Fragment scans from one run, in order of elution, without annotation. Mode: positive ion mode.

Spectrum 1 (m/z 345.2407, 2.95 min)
- 104.992|549
- 116.070|162
- 117.074|128
- 128.954|68
- 173.082|98
- 199.145|152
- 200.148|221
- 201.162|419
- 202.164|606
- 203.166|655
- 220.972|64
- 262.982|560
- 284.260|238
- 345.239|999

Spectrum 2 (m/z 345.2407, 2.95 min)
- 116.136|84
- 159.099|41
- 173.085|58
- 198.138|55
- 199.234|139
- 201.194|656
- 202.173|999
- 203.216|929
- 263.037|355
- 270.305|30
- 284.338|364
- 285.209|52
- 287.119|29
- 303.817|34

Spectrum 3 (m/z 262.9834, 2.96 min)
- 67.049|114
- 81.051|170
- 85.052|47
- 105.071|999
- 147.085|156
- 178.107|84
- 181.091|363
- 185.230|201
- 203.256|290
- 207.136|442
- 217.250|612
- 227.210|98
- 235.295|79
- 246.259|380

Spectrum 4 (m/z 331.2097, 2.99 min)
- 97.064|15
- 98.984|82
- 104.992|35
- 107.076|15
- 128.954|17
- 159.922|15
- 185.128|120
- 285.750|19
- 301.122|16
- 331.209|999

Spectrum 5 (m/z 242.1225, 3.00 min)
- 127.162|134
- 139.132|88
- 166.970|155
- 186.140|185
- 199.988|124
- 207.213|480
- 214.209|230
- 224.205|212
- 225.083|999

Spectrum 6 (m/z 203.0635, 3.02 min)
- 89.102|231
- 114.093|388
- 114.993|45
- 153.160|410
- 162.115|999

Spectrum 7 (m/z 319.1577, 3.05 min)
- 149.085|63
- 155.112|83
- 159.085|66
- 162.096|74
- 178.075|95
- 187.156|999
- 221.252|162
- 241.146|80
- 247.266|144
- 251.008|103
- 258.299|125
- 261.199|336
- 273.304|170
- 277.250|100

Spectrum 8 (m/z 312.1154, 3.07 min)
- 83.083|141
- 126.131|145
- 143.025|152
- 165.114|201
- 196.155|154
- 201.177|511
- 228.142|398
- 252.308|383
- 254.312|140
- 256.272|332
- 276.230|273
- 293.339|505
- 294.260|999
- 295.336|179

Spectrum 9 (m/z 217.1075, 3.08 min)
- 103.027|25
- 129.092|104
- 142.185|148
- 147.002|39
- 155.042|999
- 157.924|24
- 159.087|33
- 173.175|782
- 176.150|67
- 186.131|69
- 199.202|719

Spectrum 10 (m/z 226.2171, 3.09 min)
- 57.019|46
- 87.110|92
- 100.100|228
- 137.121|46
- 144.182|93
- 149.092|52
- 150.189|559
- 154.174|160
- 166.218|337
- 167.184|727
- 170.089|151
- 184.869|108
- 191.185|114
- 208.204|999

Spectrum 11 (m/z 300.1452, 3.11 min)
- 83.084|148
- 99.043|319
- 190.114|208
- 211.090|189
- 225.199|209
- 240.930|401
- 242.815|153
- 244.196|170
- 254.284|495
- 255.907|141
- 271.284|271
- 282.280|931
- 283.088|999
- 283.810|270

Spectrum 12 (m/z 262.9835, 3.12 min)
- 105.090|588
- 121.092|255
- 123.025|98
- 135.178|77
- 136.909|44
- 144.014|83
- 165.207|289
- 189.189|260
- 205.020|298
- 221.215|129
- 245.297|999
- 246.076|335

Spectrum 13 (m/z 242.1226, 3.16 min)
- 123.101|44
- 141.185|40
- 142.060|70
- 155.004|43
- 156.092|157
- 164.204|185
- 173.187|73
- 181.004|62
- 200.961|94
- 206.157|107
- 224.272|999
- 225.267|585

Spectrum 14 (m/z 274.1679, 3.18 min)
- 85.996|96
- 116.122|152
- 128.140|283
- 145.085|196
- 172.179|999
- 186.143|220
- 196.155|342
- 204.144|231
- 216.061|52
- 231.264|114
- 239.229|137
- 256.176|251
- 257.215|591
- 259.839|57

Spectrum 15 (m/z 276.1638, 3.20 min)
- 85.040|46
- 104.993|49
- 117.952|46
- 146.921|62
- 171.151|243
- 172.118|106
- 173.094|123
- 174.192|123
- 215.978|107
- 216.777|61
- 218.208|999
- 220.154|59
- 244.214|63
- 259.200|285

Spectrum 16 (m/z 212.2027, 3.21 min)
- 72.060|999
- 100.110|313
- 127.095|135
- 134.088|131
- 141.109|104
- 142.154|218
- 150.104|472
- 153.161|176
- 178.208|208
- 179.173|185
- 183.946|32
- 194.237|118
- 195.034|35

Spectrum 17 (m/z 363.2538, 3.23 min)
- 99.085|552
- 149.117|483
- 151.196|77
- 187.098|60
- 203.134|135
- 247.102|999
- 251.256|73
- 264.244|93
- 281.003|233
- 282.018|69
- 303.083|210
- 305.203|284
- 345.286|340
- 346.423|72

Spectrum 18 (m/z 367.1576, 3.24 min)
- 89.101|77
- 193.237|108
- 210.167|95
- 261.120|253
- 284.897|66
- 294.221|303
- 307.131|184
- 309.086|999
- 321.297|75
- 324.300|315
- 331.398|118
- 335.209|119
- 349.284|824
- 350.201|106

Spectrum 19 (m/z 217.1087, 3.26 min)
- 102.945|92
- 111.120|142
- 155.086|799
- 157.009|25
- 158.126|275
- 173.130|455
- 176.215|167
- 199.130|999

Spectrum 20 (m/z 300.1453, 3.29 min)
- 81.020|31
- 86.067|24
- 163.081|87
- 171.162|82
- 183.209|25
- 199.074|119
- 238.275|188
- 240.191|375
- 268.276|118
- 272.302|110
- 281.204|275
- 283.249|999

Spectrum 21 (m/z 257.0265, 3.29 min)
- 116.986|25
- 138.028|26
- 142.159|49
- 172.956|999
- 214.954|24
- 230.014|847
- 257.025|32

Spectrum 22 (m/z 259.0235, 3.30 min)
- 93.089|23
- 107.022|26
- 113.015|26
- 121.948|24
- 130.913|33
- 138.831|24
- 144.114|25
- 161.170|29
- 174.953|700
- 204.827|28
- 213.244|26
- 232.010|999
- 259.021|83

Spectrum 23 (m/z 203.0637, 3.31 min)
- 100.026|60
- 150.095|56
- 189.036|69
- 203.062|999

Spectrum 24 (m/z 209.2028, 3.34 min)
- 89.113|82
- 105.125|300
- 113.087|70
- 121.165|237
- 123.164|170
- 138.977|450
- 145.078|319
- 147.157|400
- 149.030|46
- 151.093|116
- 166.820|265
- 190.026|223
- 191.211|999

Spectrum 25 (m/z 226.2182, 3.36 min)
- 136.093|507
- 141.154|112
- 179.178|46
- 184.095|343
- 184.974|69
- 192.236|321
- 193.133|381
- 209.267|999

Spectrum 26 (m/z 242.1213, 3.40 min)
- 123.144|60
- 142.124|288
- 149.156|158
- 150.019|111
- 156.025|41
- 169.172|74
- 173.175|38
- 181.904|392
- 183.116|72
- 200.128|155
- 200.870|56
- 207.212|159
- 224.215|999
- 225.222|894

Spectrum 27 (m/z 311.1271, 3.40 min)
- 90.034|35
- 124.002|34
- 126.910|34
- 128.953|89
- 142.939|999
- 148.189|37
- 185.873|38
- 197.908|37
- 220.979|37
- 222.179|46
- 225.041|36
- 235.029|38
- 256.994|36
- 311.127|825

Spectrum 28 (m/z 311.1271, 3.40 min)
- 94.999|61
- 122.913|85
- 127.142|50
- 135.102|72
- 142.942|345
- 167.085|42
- 207.112|41
- 210.236|43
- 249.202|51
- 251.227|148
- 253.118|60
- 269.189|48
- 279.137|109
- 293.126|999

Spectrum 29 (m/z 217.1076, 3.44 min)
- 129.063|30
- 154.985|825
- 158.069|51
- 173.161|980
- 189.147|50
- 199.180|999

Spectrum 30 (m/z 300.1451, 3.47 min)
- 109.104|196
- 124.020|82
- 128.022|116
- 169.200|177
- 212.178|106
- 226.281|235
- 240.253|186
- 242.250|153
- 254.259|237
- 263.249|222
- 271.180|98
- 281.268|112
- 282.312|352
- 283.243|999

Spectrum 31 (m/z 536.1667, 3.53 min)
- 281.102|469
- 299.045|22
- 478.276|46
- 501.327|21
- 502.518|101
- 503.160|446
- 519.024|999
- 519.756|45

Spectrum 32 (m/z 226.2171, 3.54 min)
- 112.129|169
- 135.937|283
- 141.168|376
- 150.041|137
- 153.034|300
- 155.127|241
- 166.136|471
- 167.182|617
- 170.182|157
- 191.913|100
- 193.225|999
- 194.148|180
- 208.122|706
- 209.249|898

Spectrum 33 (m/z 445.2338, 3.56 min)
- 90.952|229
- 164.921|279
- 179.048|219
- 204.941|300
- 240.906|266
- 311.126|391
- 323.855|243
- 341.019|259
- 359.031|609
- 390.353|446
- 405.834|250
- 445.239|999

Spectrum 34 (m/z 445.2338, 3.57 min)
- 240.980|87
- 256.253|25
- 262.905|40
- 329.353|34
- 341.153|115
- 362.136|36
- 363.031|230
- 371.451|64
- 385.189|87
- 387.136|63
- 426.324|54
- 427.279|103
- 429.063|999
- 436.841|39

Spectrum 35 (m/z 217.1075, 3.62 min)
- 82.992|54
- 89.021|31
- 129.140|67
- 155.151|788
- 156.954|70
- 158.096|246
- 199.183|999

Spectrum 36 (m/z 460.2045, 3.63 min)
- 138.080|29
- 201.102|28
- 203.051|33
- 312.119|999
- 313.076|27
- 340.028|107
- 375.203|206
- 378.934|39
- 425.204|25
- 442.226|127
- 443.285|69

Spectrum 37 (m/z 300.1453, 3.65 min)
- 81.070|38
- 103.107|70
- 137.036|25
- 139.056|121
- 142.132|28
- 179.209|47
- 226.212|58
- 240.082|38
- 244.111|37
- 254.207|143
- 264.290|370
- 271.169|177
- 282.314|999
- 283.235|386

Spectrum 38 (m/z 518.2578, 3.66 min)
- 100.029|23
- 103.876|26
- 138.055|121
- 171.172|24
- 183.037|26
- 187.045|23
- 201.046|67
- 219.057|51
- 312.115|465
- 364.115|26
- 375.150|186
- 442.196|102
- 460.144|31
- 460.204|999

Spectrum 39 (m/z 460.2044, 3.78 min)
- 201.079|44
- 203.103|38
- 312.088|999
- 313.085|40
- 340.177|110
- 375.227|137
- 376.275|29
- 401.169|27
- 442.321|123
- 443.346|79

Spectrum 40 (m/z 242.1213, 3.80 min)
- 129.134|76
- 137.131|35
- 141.125|72
- 146.097|92
- 185.934|77
- 189.158|231
- 197.223|193
- 207.231|45
- 224.156|999
- 225.140|632

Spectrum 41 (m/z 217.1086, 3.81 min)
- 89.095|70
- 111.117|146
- 128.108|46
- 129.117|365
- 155.109|977
- 158.143|136
- 173.078|999
- 175.125|96
- 176.044|41
- 189.115|22
- 199.170|825

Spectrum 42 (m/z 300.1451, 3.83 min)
- 81.092|64
- 106.077|110
- 128.080|116
- 133.136|36
- 155.020|249
- 172.224|99
- 195.161|75
- 228.278|79
- 240.290|85
- 242.121|92
- 257.238|248
- 281.226|263
- 282.302|824
- 283.281|999

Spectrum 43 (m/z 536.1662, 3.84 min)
- 281.012|427
- 454.962|34
- 475.670|38
- 491.318|21
- 492.052|24
- 503.139|630
- 517.700|100
- 519.065|999

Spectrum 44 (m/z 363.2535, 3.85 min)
- 99.084|501
- 149.093|692
- 195.081|64
- 217.201|72
- 246.976|999
- 261.181|96
- 265.228|341
- 275.189|78
- 281.057|118
- 290.102|86
- 300.725|83
- 305.041|221
- 345.297|483
- 346.401|311

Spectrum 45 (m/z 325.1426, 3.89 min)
- 117.940|27
- 121.871|31
- 124.104|24
- 142.939|999
- 167.820|27
- 180.003|29
- 229.289|32
- 236.221|38
- 274.270|30
- 325.142|769

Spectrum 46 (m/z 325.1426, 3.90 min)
- 109.065|134
- 113.080|89
- 123.051|96
- 142.975|999
- 219.177|133
- 225.141|84
- 237.139|119
- 253.241|161
- 281.262|100
- 289.205|218
- 293.095|111
- 297.042|318
- 307.355|801
- 308.282|480

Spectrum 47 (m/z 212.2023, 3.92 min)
- 123.098|241
- 136.134|509
- 140.134|103
- 141.089|149
- 152.113|536
- 153.144|516
- 154.175|50
- 170.220|245
- 178.146|220
- 180.130|73
- 194.136|802
- 195.154|999

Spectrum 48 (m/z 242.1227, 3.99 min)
- 56.992|103
- 81.097|118
- 136.069|85
- 149.190|147
- 156.822|103
- 182.232|290
- 200.171|187
- 201.111|333
- 214.228|190
- 224.060|628
- 225.261|999

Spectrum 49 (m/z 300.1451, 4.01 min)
- 85.073|115
- 113.098|79
- 152.892|99
- 181.138|43
- 199.085|94
- 238.287|945
- 239.268|420
- 242.224|40
- 256.996|69
- 258.962|37
- 264.113|38
- 281.153|150
- 282.266|999
- 283.211|467

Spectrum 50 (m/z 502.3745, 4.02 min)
- 309.243|34
- 359.231|29
- 373.194|325
- 421.137|28
- 484.484|114
- 485.345|999

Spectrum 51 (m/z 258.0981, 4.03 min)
- 123.919|13
- 149.867|14
- 223.027|14
- 258.097|999

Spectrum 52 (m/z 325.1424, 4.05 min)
- 101.059|117
- 111.150|33
- 142.928|999
- 178.196|49
- 193.110|42
- 223.255|64
- 227.179|47
- 247.214|53
- 261.261|46
- 265.061|88
- 280.856|35
- 289.174|127
- 307.351|427
- 318.040|222

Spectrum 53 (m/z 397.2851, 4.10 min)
- 134.980|31
- 165.157|40
- 177.188|29
- 209.176|69
- 223.158|55
- 271.225|999
- 305.314|32
- 315.205|94
- 339.224|244
- 349.282|29
- 353.044|62
- 355.342|60
- 369.205|95
- 379.466|215

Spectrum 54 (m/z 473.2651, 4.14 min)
- 195.252|138
- 218.263|172
- 315.231|119
- 320.191|195
- 355.286|436
- 357.175|505
- 386.127|134
- 390.930|175
- 397.324|139
- 412.850|375
- 415.158|999
- 437.036|210
- 455.328|150
- 456.493|305

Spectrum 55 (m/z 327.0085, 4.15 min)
- 115.988|56
- 133.138|44
- 143.015|67
- 175.002|143
- 197.193|39
- 214.144|30
- 221.029|32
- 250.952|999
- 266.305|57
- 267.246|106
- 291.229|46
- 294.240|74
- 308.197|95
- 309.260|172

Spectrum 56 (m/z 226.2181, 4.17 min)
- 86.096|999
- 87.013|104
- 138.151|526
- 141.165|706
- 154.161|990
- 164.214|191
- 181.187|257
- 184.090|760
- 193.210|187
- 198.057|742
- 208.772|503

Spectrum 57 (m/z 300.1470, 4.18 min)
- 124.075|7
- 126.108|8
- 292.943|8
- 300.145|999

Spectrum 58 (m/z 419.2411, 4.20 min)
- 85.097|384
- 127.115|599
- 149.060|293
- 275.205|999
- 280.887|281
- 283.297|252
- 293.236|714
- 336.941|186
- 345.305|204
- 349.374|246
- 360.981|310
- 378.287|496
- 401.399|252
- 402.309|285

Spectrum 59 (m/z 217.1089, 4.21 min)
- 66.897|24
- 83.079|53
- 111.133|160
- 129.084|25
- 155.095|999
- 157.021|33
- 173.124|710
- 176.017|62
- 199.168|663

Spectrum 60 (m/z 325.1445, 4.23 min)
- 87.021|43
- 137.062|64
- 139.160|47
- 142.967|999
- 150.085|52
- 220.277|44
- 247.183|94
- 264.171|72
- 266.326|47
- 279.093|113
- 282.288|75
- 297.297|127
- 307.247|305
- 308.214|51

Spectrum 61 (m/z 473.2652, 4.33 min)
- 185.202|207
- 240.971|527
- 249.201|196
- 311.264|200
- 329.280|198
- 357.150|608
- 357.950|269
- 358.845|251
- 391.099|999
- 413.156|599
- 415.131|273
- 432.204|204
- 455.069|217
- 456.299|464

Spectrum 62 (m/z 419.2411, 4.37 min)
- 127.129|526
- 237.154|200
- 243.046|144
- 244.981|138
- 275.078|999
- 293.267|629
- 303.167|438
- 329.252|153
- 358.206|143
- 359.196|413
- 363.448|149
- 378.306|389
- 400.790|393
- 410.886|366

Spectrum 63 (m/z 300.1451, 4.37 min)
- 100.023|6
- 178.163|6
- 221.884|6
- 263.071|7
- 271.879|6
- 290.913|6
- 300.145|999

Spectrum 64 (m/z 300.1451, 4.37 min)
- 81.094|80
- 118.088|168
- 142.167|84
- 144.167|146
- 215.167|275
- 216.269|311
- 217.859|83
- 241.172|378
- 254.204|250
- 255.249|423
- 272.833|477
- 281.260|372
- 282.134|756
- 283.277|999

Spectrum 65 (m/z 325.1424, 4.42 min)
- 113.120|35
- 142.919|999
- 165.060|33
- 195.238|100
- 229.287|82
- 253.251|75
- 255.250|94
- 265.248|141
- 267.134|160
- 269.288|141
- 272.216|76
- 279.219|98
- 283.991|74
- 307.344|535

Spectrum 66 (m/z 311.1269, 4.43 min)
- 137.131|38
- 143.068|999
- 167.080|57
- 181.142|20
- 199.181|37
- 201.976|60
- 209.205|52
- 237.052|81
- 239.250|36
- 268.287|97
- 279.307|39
- 283.135|46
- 294.107|48

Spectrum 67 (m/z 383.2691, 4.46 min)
- 96.987|24
- 116.111|38
- 117.143|999
- 181.220|25
- 271.174|20
- 295.306|32
- 303.346|22
- 323.252|62
- 325.269|423
- 342.244|25
- 348.430|25
- 365.355|118

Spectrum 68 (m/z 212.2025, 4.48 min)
- 72.068|999
- 86.115|683
- 96.933|77
- 124.002|180
- 136.123|277
- 138.179|97
- 140.083|90
- 141.112|68
- 150.164|160
- 152.108|232
- 166.116|132
- 176.160|196
- 194.084|233
- 195.145|389

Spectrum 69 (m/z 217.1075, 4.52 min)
- 89.039|45
- 111.107|145
- 114.093|37
- 119.059|84
- 121.066|32
- 129.017|38
- 155.117|392
- 158.060|57
- 173.152|742
- 176.146|78
- 198.243|63
- 199.185|999
- 200.099|50

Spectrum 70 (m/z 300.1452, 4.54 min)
- 90.094|64
- 156.146|35
- 211.234|123
- 237.228|31
- 240.266|48
- 244.213|276
- 250.729|251
- 265.257|375
- 283.250|999
- 291.268|89

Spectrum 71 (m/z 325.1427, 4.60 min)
- 142.909|999
- 205.215|44
- 207.166|91
- 213.120|44
- 243.160|104
- 263.133|73
- 264.258|260
- 267.146|69
- 268.272|45
- 279.155|114
- 283.082|66
- 293.345|131
- 307.322|217
- 308.351|62

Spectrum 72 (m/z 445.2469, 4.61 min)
- 226.977|41
- 285.941|37
- 325.298|129
- 341.144|131
- 362.958|155
- 369.366|43
- 373.112|49
- 385.274|157
- 387.206|39
- 407.188|29
- 427.177|104
- 428.107|155
- 429.105|999
- 436.824|65

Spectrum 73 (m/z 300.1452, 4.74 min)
- 116.151|5
- 133.864|6
- 195.110|5
- 290.965|6
- 300.145|999

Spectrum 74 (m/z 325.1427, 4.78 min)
- 142.967|999
- 237.083|80
- 251.200|95
- 264.293|411
- 265.292|92
- 269.165|507
- 278.276|98
- 279.184|739
- 289.261|122
- 290.287|85
- 293.211|347
- 306.256|103
- 307.267|597
- 308.273|129

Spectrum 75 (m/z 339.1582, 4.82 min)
- 136.087|24
- 142.939|999
- 232.875|20
- 254.944|21
- 256.962|38
- 262.106|21
- 274.976|23
- 339.158|834

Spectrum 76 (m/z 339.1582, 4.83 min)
- 84.111|117
- 95.070|161
- 109.114|191
- 121.059|144
- 142.920|999
- 212.210|96
- 239.186|111
- 247.282|127
- 251.137|101
- 278.350|142
- 279.319|183
- 293.213|158
- 321.262|492
- 322.266|346

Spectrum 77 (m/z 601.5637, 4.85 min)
- 300.242|471
- 325.034|560
- 330.106|481
- 344.858|418
- 400.448|409
- 509.295|439
- 514.277|587
- 541.114|452
- 542.289|471
- 543.074|739
- 557.164|480
- 583.318|999
- 584.491|821
- 585.251|409

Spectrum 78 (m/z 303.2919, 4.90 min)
- 220.971|40
- 240.233|157
- 241.236|314
- 242.239|999
- 303.291|426

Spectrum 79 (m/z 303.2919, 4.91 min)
- 240.213|205
- 241.224|789
- 242.220|999

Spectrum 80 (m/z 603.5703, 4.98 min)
- 247.305|346
- 265.242|284
- 303.145|511
- 341.370|255
- 361.062|298
- 457.443|191
- 465.471|596
- 495.360|210
- 504.773|260
- 521.264|999
- 521.971|261
- 525.267|497
- 543.292|235
- 585.478|413

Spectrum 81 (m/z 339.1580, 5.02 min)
- 95.133|55
- 111.129|86
- 127.127|66
- 142.901|999
- 157.185|46
- 209.070|54
- 235.242|48
- 256.724|37
- 265.307|227
- 278.299|265
- 279.312|35
- 303.326|249
- 309.167|60
- 321.311|535

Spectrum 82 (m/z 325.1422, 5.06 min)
- 99.137|51
- 123.101|50
- 137.114|72
- 142.996|565
- 143.999|24
- 262.225|336
- 263.306|999
- 264.265|419
- 265.307|55
- 281.072|23
- 290.181|50
- 306.236|100
- 307.240|226
- 308.252|74

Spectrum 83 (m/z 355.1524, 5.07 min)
- 112.122|76
- 142.986|135
- 193.074|88
- 226.912|120
- 228.238|88
- 245.292|298
- 255.090|291
- 263.188|70
- 274.141|111
- 287.130|89
- 291.137|102
- 326.282|72
- 327.400|151
- 337.409|999

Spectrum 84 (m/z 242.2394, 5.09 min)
- 149.124|33
- 169.148|134
- 184.219|462
- 196.144|164
- 200.125|64
- 200.970|284
- 206.079|265
- 225.256|999

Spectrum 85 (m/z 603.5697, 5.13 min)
- 323.164|282
- 361.076|286
- 403.706|168
- 421.251|232
- 426.254|143
- 465.503|999
- 491.449|158
- 519.242|163
- 521.061|166
- 524.849|222
- 543.191|148
- 544.309|170
- 585.444|599
- 586.369|590

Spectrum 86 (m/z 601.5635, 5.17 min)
- 270.222|373
- 299.714|459
- 367.237|384
- 395.356|308
- 399.049|408
- 459.222|342
- 462.847|359
- 514.768|617
- 540.414|591
- 543.447|958
- 557.411|346
- 565.631|522
- 584.547|999
- 590.296|474

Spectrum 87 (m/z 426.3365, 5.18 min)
- 117.040|284
- 222.072|125
- 243.145|127
- 265.171|133
- 326.313|163
- 333.224|285
- 348.811|244
- 353.342|168
- 366.253|250
- 384.246|124
- 385.259|999
- 403.241|137
- 404.251|127
- 409.452|581

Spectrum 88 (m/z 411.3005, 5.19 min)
- 117.072|999
- 135.105|49
- 151.172|27
- 239.127|36
- 251.240|27
- 291.213|27
- 326.199|71
- 329.293|93
- 349.276|44
- 351.280|54
- 353.321|135
- 365.243|36
- 393.362|101
- 394.328|84

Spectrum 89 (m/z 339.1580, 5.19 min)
- 135.112|72
- 142.931|923
- 185.181|40
- 197.038|44
- 203.187|57
- 211.117|49
- 239.170|69
- 249.267|41
- 254.303|61
- 255.243|54
- 267.190|48
- 279.711|55
- 281.053|82
- 321.279|999

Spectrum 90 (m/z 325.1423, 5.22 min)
- 127.110|39
- 139.050|40
- 142.931|999
- 199.084|93
- 213.096|42
- 236.280|44
- 237.217|58
- 239.300|44
- 262.314|97
- 263.130|48
- 278.265|96
- 283.827|56
- 289.250|52
- 307.206|440

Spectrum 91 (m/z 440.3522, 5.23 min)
- 240.862|647
- 241.799|140
- 257.004|167
- 325.258|333
- 355.298|120
- 358.088|99
- 381.077|232
- 395.664|173
- 397.954|97
- 399.057|445
- 422.353|999
- 423.314|721
- 430.439|146
- 432.076|286

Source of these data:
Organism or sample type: Homo sapiens
Instrument: LTQ Orbitrap Velos
Study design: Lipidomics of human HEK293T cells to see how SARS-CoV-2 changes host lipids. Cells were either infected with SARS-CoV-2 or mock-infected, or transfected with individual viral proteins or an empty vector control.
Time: 48 h
Strain: HEK293T
Treatment: viral protein orf10 plasmid
Material: cells
Study: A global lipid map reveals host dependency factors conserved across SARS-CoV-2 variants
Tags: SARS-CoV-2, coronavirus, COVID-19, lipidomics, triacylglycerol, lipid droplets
